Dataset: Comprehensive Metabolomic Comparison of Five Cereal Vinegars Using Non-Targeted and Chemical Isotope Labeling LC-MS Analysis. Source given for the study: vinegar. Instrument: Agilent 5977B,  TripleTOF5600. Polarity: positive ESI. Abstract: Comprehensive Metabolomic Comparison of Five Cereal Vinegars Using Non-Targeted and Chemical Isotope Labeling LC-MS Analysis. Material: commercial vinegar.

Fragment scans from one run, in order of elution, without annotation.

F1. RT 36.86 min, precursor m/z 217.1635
72.050:22.7  87.093:50.0  116.049:14.4  129.068:45.6  155.086:100.0  199.100:94.5  199.121:75.6

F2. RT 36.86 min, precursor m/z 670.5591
119.081:21.5  397.271:7.9  397.295:55.0  411.321:32.0  425.317:100.0  509.476:26.7  523.461:74.0  523.490:27.1  561.568:9.3

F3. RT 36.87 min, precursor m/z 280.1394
65.040:6.4  66.046:5.4  78.041:4.6  121.030:15.6  122.033:7.3  129.062:4.8  149.024:96.8  150.027:100.0  173.061:5.0  174.054:8.1  184.035:12.8  201.047:31.3  202.049:46.7

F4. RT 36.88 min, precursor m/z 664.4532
136.059:4.8  327.072:18.3  328.072:3.1  328.090:6.0  383.124:6.1  384.146:24.0  439.193:12.9  439.211:5.0  439.235:4.2  440.202:26.2  495.265:27.3  496.259:39.6  496.291:5.3  551.337:17.0  551.354:4.7  552.301:8.7  552.336:51.7  552.380:6.4  607.379:7.6  607.410:3.3  608.388:65.6  608.416:17.0  664.453:100.0

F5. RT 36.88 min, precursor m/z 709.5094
383.144:8.2  439.198:6.2  440.205:15.2  495.267:14.8  496.272:32.1  551.332:9.1  552.327:19.7  607.391:8.6  608.391:40.2  663.454:4.5  664.457:100.0  709.515:50.2

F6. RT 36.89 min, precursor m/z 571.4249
89.059:4.9  571.424:100.0

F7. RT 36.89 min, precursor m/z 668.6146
283.252:6.5  283.271:34.2  311.291:58.0  311.302:17.1  668.612:100.0

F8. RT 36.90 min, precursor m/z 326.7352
80.972:13.5  98.986:100.0  152.062:60.9  215.025:31.5  228.091:13.0  228.104:13.0

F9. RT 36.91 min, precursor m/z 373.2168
73.055:2.8  250.955:20.5  252.969:10.3  252.983:15.4  268.995:15.9  315.192:17.2  373.218:100.0

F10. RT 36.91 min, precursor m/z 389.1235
73.048:22.0  74.051:17.8  149.046:12.6  250.976:4.1  251.970:12.3  266.999:12.7  268.003:92.9  282.059:4.3  356.074:100.0  372.097:5.0

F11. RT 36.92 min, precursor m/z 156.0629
56.051:11.3  78.036:100.0  84.084:27.7  128.066:68.3  154.072:56.2

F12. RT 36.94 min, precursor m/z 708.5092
327.073:5.3  383.142:10.1  439.200:28.0  495.262:58.3  551.300:7.6  551.328:33.1  607.389:50.4  663.447:100.0  708.511:51.9

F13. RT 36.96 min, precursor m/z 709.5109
383.138:4.7  384.144:6.1  439.207:9.4  440.210:10.6  495.265:19.3  496.269:37.7  551.322:7.4  551.346:4.1  552.327:32.7  607.398:6.2  608.398:45.6  664.451:100.0  709.508:57.7

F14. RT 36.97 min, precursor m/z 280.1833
65.042:10.6  77.039:12.8  78.047:7.7  93.031:11.3  122.032:16.1  133.013:5.0  149.022:52.2  150.026:86.3  154.079:5.4  172.035:11.5  174.053:5.8  184.047:5.9  201.034:4.1  201.048:26.8  201.060:4.1  202.049:100.0

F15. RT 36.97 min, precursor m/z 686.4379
74.049:1.3  207.030:1.6  209.027:1.6  221.088:3.6  269.001:5.6  281.068:1.3  282.046:1.3  325.986:2.0  326.988:0.7  341.013:7.0  342.011:4.2  342.034:3.5  343.001:2.8  343.021:3.1  355.065:12.1  357.058:0.7  402.976:2.3  413.298:1.5  429.088:3.1  430.080:1.6  431.061:2.4  431.082:14.1  431.103:3.5  441.331:6.3  523.479:4.3  686.437:100.0

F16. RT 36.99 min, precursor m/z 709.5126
439.203:15.9  440.205:16.5  495.257:23.4  496.233:8.0  496.269:44.1  551.326:12.8  552.328:36.5  607.385:10.8  608.386:40.1  663.457:4.2  664.458:100.0  709.503:62.2

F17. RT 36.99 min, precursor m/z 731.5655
69.044:13.2  69.049:4.4  731.555:100.0

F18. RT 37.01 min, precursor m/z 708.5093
327.078:5.3  383.139:12.5  439.201:24.4  495.260:72.8  551.323:41.3  607.389:60.3  663.453:100.0  708.506:50.5

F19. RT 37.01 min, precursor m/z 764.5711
101.067:8.9  102.128:38.7  397.296:3.2  495.264:25.0  607.359:11.9  663.438:24.8  764.577:100.0

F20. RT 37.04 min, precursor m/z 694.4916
309.286:77.1  311.290:100.0  383.163:20.3  439.185:13.1  439.206:21.8  495.223:13.9  495.269:90.5  551.337:10.2  607.383:49.4  663.378:10.7  663.433:63.4  663.461:73.6

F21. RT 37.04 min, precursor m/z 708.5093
327.074:7.0  383.138:14.1  439.200:29.6  495.263:70.0  551.325:49.1  607.387:56.6  663.452:100.0  708.511:49.3

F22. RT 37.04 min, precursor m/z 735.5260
72.085:8.7  73.088:3.4  383.157:7.7  439.210:19.8  505.300:11.8  563.446:12.5  677.527:13.7  735.537:100.0

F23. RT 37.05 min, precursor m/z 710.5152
440.205:6.1  441.208:11.5  496.244:7.8  496.265:15.6  497.274:26.9  552.329:24.3  553.335:9.6  553.361:5.5  608.383:7.7  608.409:5.3  609.352:4.8  609.389:24.4  609.411:5.8  664.438:9.5  664.466:9.0  665.455:100.0  710.518:38.3

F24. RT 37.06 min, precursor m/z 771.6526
207.034:15.0  254.820:100.0

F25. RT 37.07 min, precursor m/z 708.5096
327.077:9.6  383.143:11.6  439.206:35.4  495.264:75.1  551.329:55.6  607.392:64.5  663.453:100.0  708.509:46.4

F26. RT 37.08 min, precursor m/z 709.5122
327.073:5.6  383.137:7.0  384.146:8.5  439.199:11.0  440.203:20.9  495.264:25.4  496.263:44.1  551.315:7.2  552.323:39.1  607.395:8.6  608.393:45.8  663.454:7.7  664.456:100.0  709.516:48.7

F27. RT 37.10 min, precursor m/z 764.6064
102.128:100.0  495.251:25.8  551.322:40.9  607.377:4.8  663.448:24.9  663.482:5.0

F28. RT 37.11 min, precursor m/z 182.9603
80.974:22.4  96.937:13.8  98.986:38.8  115.055:100.0

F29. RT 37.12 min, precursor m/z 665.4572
327.079:4.4  328.087:10.9  329.078:8.8  383.141:10.2  384.137:9.2  385.149:24.6  439.211:14.2  440.201:21.0  441.212:36.6  441.233:4.7  495.249:8.7  495.267:16.7  496.257:44.8  497.271:80.0  552.313:7.2  552.332:18.7  553.293:11.7  553.328:50.4  553.360:3.5  608.385:6.0  608.408:3.7  609.336:3.6  609.395:71.2  619.487:3.6  665.465:100.0

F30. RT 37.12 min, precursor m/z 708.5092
327.077:7.3  383.140:13.6  439.202:30.6  495.264:71.3  551.328:52.1  607.389:65.5  663.453:100.0  708.510:56.5

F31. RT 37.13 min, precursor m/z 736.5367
74.099:16.1  327.074:11.5  411.318:3.7  439.182:5.7  495.265:4.0  551.335:8.5  607.357:15.6  607.400:2.2  663.440:27.4  663.474:6.0  736.536:100.0

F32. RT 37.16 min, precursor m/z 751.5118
88.076:11.8  374.742:12.2  439.186:17.6  495.264:37.3  552.325:4.9  608.383:15.5  663.424:30.5  663.471:16.2  664.409:16.2  664.460:16.5  751.511:100.0

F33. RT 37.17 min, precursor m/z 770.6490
196.869:13.4  685.452:100.0  770.658:82.1

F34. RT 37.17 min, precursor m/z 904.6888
133.085:3.9  887.687:15.5  904.685:100.0

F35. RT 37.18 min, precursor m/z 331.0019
98.986:100.0  163.155:25.7

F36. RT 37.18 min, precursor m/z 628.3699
136.039:10.4  355.202:2.9  404.124:6.6  404.138:4.6  516.232:9.8  516.259:14.9  628.367:100.0

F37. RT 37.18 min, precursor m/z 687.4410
148.067:2.9  207.027:8.6  208.024:1.2  221.074:2.4  281.055:1.3  342.040:11.1  343.015:4.4  344.018:13.3  355.076:6.0  430.089:3.3  431.079:9.9  432.077:5.0  687.440:100.0

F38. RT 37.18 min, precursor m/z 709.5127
327.075:4.1  328.083:4.6  384.142:6.6  439.195:10.0  440.208:15.6  495.266:21.0  496.264:42.5  551.306:6.7  551.335:6.6  552.327:43.2  607.400:4.8  608.388:52.8  663.450:6.2  664.449:100.0

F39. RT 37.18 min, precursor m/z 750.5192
88.113:6.3  663.463:100.0  663.487:8.7

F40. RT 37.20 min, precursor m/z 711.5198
440.192:20.9  441.201:12.3  497.249:13.5  497.266:13.1  497.280:4.4  498.238:26.2  498.272:22.3  553.347:59.9  554.340:100.0  609.371:38.6  609.430:14.5  610.369:29.7  610.402:62.8  665.453:15.1  665.479:30.3  666.429:10.1  666.448:65.7  666.474:75.5  711.519:70.8

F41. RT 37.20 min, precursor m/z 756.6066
82.945:1.5  434.693:6.7  483.336:21.3  721.627:33.6  756.615:100.0

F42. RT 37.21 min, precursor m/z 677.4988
225.214:100.0

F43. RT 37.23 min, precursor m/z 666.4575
174.016:4.8  442.223:93.4  497.265:8.1  497.284:32.2  498.239:16.1  498.272:100.0  553.322:65.9  553.353:39.5  609.383:71.3  610.384:17.8  610.408:63.8  648.566:36.8  648.658:9.2

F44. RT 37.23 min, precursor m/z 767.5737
80.951:26.0  103.133:22.0  256.815:46.3  606.572:71.1  767.573:100.0

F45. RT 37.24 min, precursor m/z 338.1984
55.061:7.9  57.071:8.9  67.056:15.4  69.072:37.8  81.071:29.4  83.087:14.8  93.072:9.2  95.088:14.7  97.068:20.1  97.108:19.9  109.100:8.8  114.089:10.4  121.099:20.4  128.105:16.8  135.109:15.1  135.119:7.3  149.130:30.3  153.125:13.0  156.136:13.1  170.151:8.2  181.158:8.5  201.046:13.5  233.210:9.6  293.105:100.0  296.149:25.3  296.335:14.4  303.303:29.2  321.316:30.1

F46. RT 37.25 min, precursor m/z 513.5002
80.951:24.9  256.257:68.8  257.270:100.0  283.278:18.1

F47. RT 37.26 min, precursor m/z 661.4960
661.438:32.0  661.510:100.0  661.549:20.0  661.611:4.0

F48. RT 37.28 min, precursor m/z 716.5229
254.815:34.5  283.276:18.2  313.287:76.4  397.288:100.0  584.580:26.1

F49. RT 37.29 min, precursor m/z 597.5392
312.299:58.6  312.309:11.2  313.331:67.1  341.361:11.7  597.546:100.0

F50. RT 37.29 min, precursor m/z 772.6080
133.085:5.3  207.033:4.4  221.082:16.0  369.109:11.8  425.328:6.3  755.587:19.0  755.609:16.9  772.608:100.0

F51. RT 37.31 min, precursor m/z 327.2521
57.072:68.1  77.037:18.6  98.987:100.0  151.056:45.6  152.068:32.7  169.061:6.9  174.995:21.0  215.035:58.3  233.034:36.4  251.036:16.8  327.250:48.0
